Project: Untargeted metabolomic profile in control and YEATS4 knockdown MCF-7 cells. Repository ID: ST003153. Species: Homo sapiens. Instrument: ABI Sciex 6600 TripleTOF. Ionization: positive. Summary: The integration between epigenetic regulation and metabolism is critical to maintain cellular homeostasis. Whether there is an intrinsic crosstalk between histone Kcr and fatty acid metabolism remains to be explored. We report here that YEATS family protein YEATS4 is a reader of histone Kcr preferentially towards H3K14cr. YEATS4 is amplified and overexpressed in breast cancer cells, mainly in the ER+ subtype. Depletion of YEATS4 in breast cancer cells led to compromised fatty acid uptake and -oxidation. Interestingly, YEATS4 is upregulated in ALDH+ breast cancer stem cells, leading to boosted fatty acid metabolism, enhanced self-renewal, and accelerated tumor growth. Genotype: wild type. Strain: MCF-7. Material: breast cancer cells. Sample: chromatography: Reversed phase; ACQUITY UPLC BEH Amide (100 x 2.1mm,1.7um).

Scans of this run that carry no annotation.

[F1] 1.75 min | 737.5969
'184.080','52' | '185.080','3' | '186.085','4' | '311.267','3' | '312.270','2' | '577.544','3' | '595.494','4' | '596.500','46' | '718.566','100' | '737.602','9'

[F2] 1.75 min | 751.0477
'86.098','15' | '88.882','10' | '175.849','10' | '184.080','76' | '185.086','15' | '186.089','20' | '193.115','5' | '228.843','5' | '236.200','5' | '238.771','5' | '244.072','5' | '244.947','5' | '246.209','5' | '247.764','5' | '260.200','5' | '408.397','5' | '411.174','5' | '412.206','5' | '412.331','5' | '417.257','5' | '419.407','5' | '419.738','5' | '419.963','5' | '449.061','10' | '467.213','10' | '476.343','15' | '504.371','10' | '557.315','10' | '567.447','10' | '595.494','10' | '596.503','45' | '609.534','10' | '610.523','27' | '691.454','10' | '737.522','10' | '751.045','100'

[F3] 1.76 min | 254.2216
'59.051','100' | '69.047','50' | '69.939','50' | '71.062','50' | '73.034','50' | '81.066','50' | '83.087','100' | '87.052','100' | '91.089','50' | '95.085','50' | '101.028','50' | '116.971','50' | '125.040','50' | '135.089','50' | '136.067','50' | '137.109','50' | '146.088','50' | '150.093','50' | '152.069','50' | '156.118','50' | '157.080','50' | '158.066','50' | '165.132','50' | '179.050','50' | '190.121','50' | '194.195','50' | '198.066','50' | '212.975','50' | '223.112','50' | '223.750','50' | '224.009','50' | '224.152','50' | '224.937','50' | '225.845','50' | '226.056','50' | '226.284','100'

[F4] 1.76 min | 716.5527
'184.078','40' | '575.530','100' | '716.552','27'

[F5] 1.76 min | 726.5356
'86.100','3' | '123.117','1' | '146.984','3' | '184.080','26' | '202.240','1' | '237.227','1' | '426.198','1' | '439.245','1' | '498.326','1' | '521.488','2' | '543.455','6' | '575.526','33' | '585.512','5' | '667.464','20' | '716.548','9' | '726.537','100'

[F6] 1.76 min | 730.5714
'184.080','100' | '730.569','83'

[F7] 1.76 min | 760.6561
'184.082','100' | '185.082','5' | '730.573','20'

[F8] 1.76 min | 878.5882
'184.078','24' | '185.080','2' | '760.615','100'

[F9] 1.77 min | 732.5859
'184.080','100' | '732.587','74'

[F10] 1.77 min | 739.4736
'184.080','80' | '598.512','7' | '732.587','100'

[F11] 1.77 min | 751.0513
'159.806','12' | '176.978','12' | '184.083','57' | '185.078','19' | '186.079','12' | '220.159','12' | '246.244','6' | '269.790','6' | '272.790','6' | '280.327','6' | '282.142','6' | '285.903','6' | '287.028','6' | '295.009','6' | '295.231','6' | '299.136','6' | '299.355','6' | '299.703','6' | '302.046','6' | '310.833','6' | '431.501','12' | '450.318','12' | '476.343','25' | '477.350','12' | '478.361','12' | '504.364','12' | '597.488','12' | '598.516','80' | '609.523','19' | '610.523','36' | '622.436','12' | '622.934','12' | '623.421','12' | '624.432','12' | '739.538','19' | '751.056','100'

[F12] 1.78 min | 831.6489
'53.071','14' | '153.036','14' | '184.078','100' | '185.082','14' | '218.002','14' | '229.788','14' | '268.006','14' | '277.164','14' | '306.010','14' | '354.757','14' | '429.107','7' | '429.259','7' | '446.702','7' | '451.763','7' | '453.227','7' | '466.916','7' | '476.313','7' | '477.328','7' | '479.834','7' | '480.792','7' | '480.909','7' | '487.211','7' | '490.943','7' | '495.053','7' | '509.500','7' | '533.258','14' | '626.239','14' | '662.083','14' | '730.542','14' | '733.581','41' | '751.052','14' | '751.572','14' | '772.521','14' | '787.578','14' | '813.591','14' | '830.065','14'

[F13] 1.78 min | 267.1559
'81.045','62' | '83.054','4' | '98.990','5' | '100.083','4' | '101.061','5' | '110.078','5' | '118.089','7' | '122.073','100' | '123.083','51' | '124.089','23' | '136.080','4' | '137.086','5' | '139.104','21' | '164.122','4' | '166.096','4' | '167.097','12' | '192.122','5' | '209.145','31' | '221.147','4' | '237.147','14' | '239.155','20' | '249.144','9' | '267.156','23'

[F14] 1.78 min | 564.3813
'45.034','12' | '89.061','53' | '122.075','12' | '123.086','6' | '133.089','100' | '138.144','6' | '161.093','6' | '170.080','6' | '175.104','24' | '177.118','57' | '209.094','6' | '212.823','6' | '221.155','6' | '228.170','6' | '238.111','6' | '253.240','6' | '265.177','6' | '267.156','6' | '277.803','6' | '278.976','6' | '283.186','12' | '284.804','6' | '309.195','12' | '320.038','6' | '327.211','12' | '388.830','6' | '390.411','6' | '394.680','6' | '397.267','12' | '399.862','6' | '400.852','6' | '402.026','6' | '421.511','6' | '423.328','6' | '547.357','36' | '564.387','12'

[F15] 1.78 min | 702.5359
'184.080','100' | '561.513','6' | '702.536','54'

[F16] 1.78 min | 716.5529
'184.080','40' | '575.526','100' | '702.543','3' | '716.552','22'

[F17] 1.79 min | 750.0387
'86.098','3' | '125.003','3' | '184.080','71' | '185.084','24' | '186.083','6' | '187.091','3' | '280.280','3' | '469.056','3' | '476.352','6' | '478.305','3' | '549.503','3' | '575.533','100' | '603.577','3' | '609.513','10' | '622.429','3' | '622.934','3' | '623.435','3' | '691.453','4' | '716.552','30' | '750.043','11'

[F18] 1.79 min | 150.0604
'41.042','13' | '42.958','11' | '53.042','26' | '58.028','11' | '58.920','11' | '59.891','11' | '61.020','13' | '65.039','65' | '66.044','26' | '67.058','100' | '69.915','11' | '70.067','11' | '71.925','11' | '73.043','11' | '75.019','11' | '76.876','11' | '77.041','26' | '78.036','26' | '79.055','26' | '81.063','11' | '93.061','26' | '94.068','96' | '95.056','13' | '106.072','26' | '106.855','11' | '107.060','13' | '108.032','11' | '109.013','13' | '116.044','11' | '121.929','11' | '122.062','39' | '122.837','11' | '123.848','11' | '132.082','13' | '144.018','13' | '150.062','26'

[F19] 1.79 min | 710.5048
'56.921','3' | '93.074','3' | '105.075','3' | '164.010','5' | '184.079','14' | '185.065','3' | '186.093','5' | '216.844','3' | '219.222','5' | '233.982','3' | '285.257','5' | '339.260','3' | '350.785','3' | '356.299','3' | '371.272','3' | '506.177','2' | '509.075','2' | '509.909','2' | '511.713','2' | '513.126','2' | '514.237','2' | '514.397','2' | '514.661','2' | '516.914','2' | '545.799','3' | '547.491','100' | '567.453','3' | '567.731','3' | '569.490','46' | '637.185','3' | '645.934','3' | '646.849','3' | '649.400','3' | '667.467','3' | '688.360','3' | '688.551','3'

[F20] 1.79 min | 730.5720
'184.079','100' | '730.568','79'

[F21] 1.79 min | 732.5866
'184.079','100' | '730.565','3' | '732.583','79'

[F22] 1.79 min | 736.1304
'184.081','54' | '732.583','100'

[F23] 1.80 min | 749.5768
'86.099','4' | '183.101','4' | '184.079','100' | '185.080','37' | '186.081','23' | '187.079','6' | '196.058','4' | '414.769','4' | '483.365','4' | '595.507','9' | '717.567','4' | '731.560','7' | '735.580','6' | '736.609','7'

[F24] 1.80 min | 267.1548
'42.037','2' | '43.019','2' | '54.034','4' | '55.042','2' | '81.045','68' | '82.057','2' | '83.053','2' | '98.992','5' | '100.078','4' | '101.061','5' | '107.063','2' | '110.075','4' | '118.089','6' | '122.076','100' | '123.081','51' | '124.091','35' | '128.073','2' | '136.087','2' | '137.084','5' | '138.094','5' | '139.104','28' | '149.099','2' | '150.076','2' | '163.095','4' | '167.097','9' | '181.104','2' | '191.132','4' | '192.120','7' | '203.148','2' | '204.118','4' | '209.151','40' | '221.149','5' | '222.136','2' | '237.142','25' | '239.157','25' | '249.144','4'

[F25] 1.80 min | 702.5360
'184.079','100' | '561.506','5' | '702.539','48'

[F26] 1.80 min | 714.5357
'184.078','23' | '573.511','100' | '655.459','2' | '702.543','16' | '714.529','17'

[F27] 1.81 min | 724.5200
'86.099','6' | '133.089','6' | '146.991','6' | '164.010','6' | '171.822','3' | '175.953','3' | '177.115','6' | '184.085','55' | '185.086','6' | '186.089','3' | '195.808','3' | '202.211','3' | '204.852','3' | '208.186','3' | '215.214','3' | '239.146','3' | '240.886','3' | '266.811','3' | '267.978','3' | '273.786','3' | '283.167','3' | '287.969','3' | '293.194','3' | '299.282','3' | '311.272','6' | '385.743','6' | '463.088','3' | '477.325','6' | '541.438','12' | '573.515','44' | '576.693','3' | '577.523','3' | '583.500','19' | '665.431','23' | '714.514','15' | '724.530','100'

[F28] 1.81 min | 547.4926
'67.058','50' | '81.071','50' | '97.095','50' | '111.126','50' | '121.106','50' | '123.120','100' | '135.120','50' | '137.146','50' | '149.134','50' | '189.976','50' | '219.212','50' | '223.111','50' | '223.752','50' | '223.941','50' | '224.156','100' | '225.893','50' | '226.098','50' | '226.282','100' | '226.942','50' | '237.218','50' | '245.112','50' | '285.043','50' | '308.131','50' | '309.964','50' | '373.004','43' | '373.249','43' | '374.015','43' | '375.266','43' | '376.880','43' | '380.185','43' | '381.222','43' | '383.387','43' | '384.172','43' | '388.373','43' | '463.360','50' | '479.803','50'

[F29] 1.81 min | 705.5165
'184.080','100' | '185.082','12'

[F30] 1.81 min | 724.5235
'184.080','69' | '185.082','6' | '705.553','100'
